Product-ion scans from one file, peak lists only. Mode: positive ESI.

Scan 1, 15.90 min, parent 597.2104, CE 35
"239.0923","51" "275.0552","85" "319.0835","94" "323.0933","59" "363.1125","80"
"367.1464","58" "411.1401","62" "411.1748","100" "429.2230","53" "451.1700","77"
"455.2039","55" "495.1524","52" "495.1992","79" "539.2279","61"

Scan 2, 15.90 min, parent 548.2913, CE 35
"235.1083","44" "235.1234","52" "279.1320","36" "279.1517","71" "323.1557","54"
"323.1800","100" "367.2087","54" "411.2374","36" "429.2116","38" "429.2487","62"
"455.2659","35" "485.2785","87" "486.2823","46" "532.2902","77"

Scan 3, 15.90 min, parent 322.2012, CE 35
"119.0869","2" "133.1030","3" "143.0878","4" "144.1042","3" "161.0990","100"
"162.1024","8" "226.1105","2" "264.1203","12" "264.1382","24" "294.8821","4"
"294.9033","7" "299.0883","2"

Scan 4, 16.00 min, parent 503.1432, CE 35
"293.1470","100" "294.1506","9" "315.1287","10" "326.1361","9" "327.0845","3"
"327.1195","3" "327.1390","3" "328.1530","4" "395.9944","7" "423.1745","5"
"443.1338","3" "481.0088","4" "485.1449","3" "485.3468","7"

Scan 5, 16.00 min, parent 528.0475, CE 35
"232.9853","100" "233.9886","5" "293.1467","6" "296.0695","3" "318.0517","42"
"319.0539","3" "351.2140","3" "352.1535","4" "406.1350","5" "429.0615","6"
"430.0645","3" "448.0915","3" "486.9414","13" "505.9137","3"

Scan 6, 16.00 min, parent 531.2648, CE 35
"235.1080","11" "235.1231","25" "279.1321","9" "279.1515","17" "323.1556","13"
"323.1798","25" "367.2088","14" "411.2374","9" "429.2115","12" "429.2489","19"
"455.2656","10" "485.2337","64" "485.2784","100" "486.2815","8"

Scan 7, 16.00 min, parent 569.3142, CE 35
"511.2333","100" "550.9827","50" "552.0766","42"

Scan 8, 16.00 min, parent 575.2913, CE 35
"191.0913","9" "207.1227","8" "235.1176","30" "279.1438","23" "323.1700","31"
"367.1963","21" "411.2224","11" "455.2486","10" "473.2590","22" "499.2746","9"
"517.2230","36" "517.2855","7" "529.2853","100" "530.2887","13"

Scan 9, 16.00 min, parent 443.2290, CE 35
"131.1291","13" "232.9853","100" "267.1218","12" "267.1567","28" "303.1336","12"
"319.1764","22" "320.1603","14" "400.0362","18" "408.1921","10" "409.1740","10"
"425.1457","10" "425.2178","96" "426.1980","35" "427.2062","7"

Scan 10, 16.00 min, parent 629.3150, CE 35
"233.0695","17" "277.0959","24" "321.1219","22" "365.1482","23" "391.1639","20"
"409.1742","22" "435.1901","26" "453.2003","16" "479.2161","16" "527.1747","25"
"585.2173","18" "585.2790","100" "586.2825","16" "629.3148","33"

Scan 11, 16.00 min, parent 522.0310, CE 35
"208.0281","4" "237.9844","9" "245.0704","4" "255.9949","11" "334.0166","37"
"345.1862","6" "346.2015","8" "352.0272","100" "353.0301","9" "370.0379","7"
"407.9879","5" "413.9734","6" "431.9839","4" "522.0305","7"

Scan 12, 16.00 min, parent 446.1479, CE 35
"149.0985","100" "150.1020","6" "269.1433","2" "271.1263","7" "298.0461","11"
"298.0679","21" "325.1137","3" "325.1384","6" "411.1084","3" "411.1434","5"
"419.1382","3" "429.1259","3" "429.1648","10" "429.2025","15"
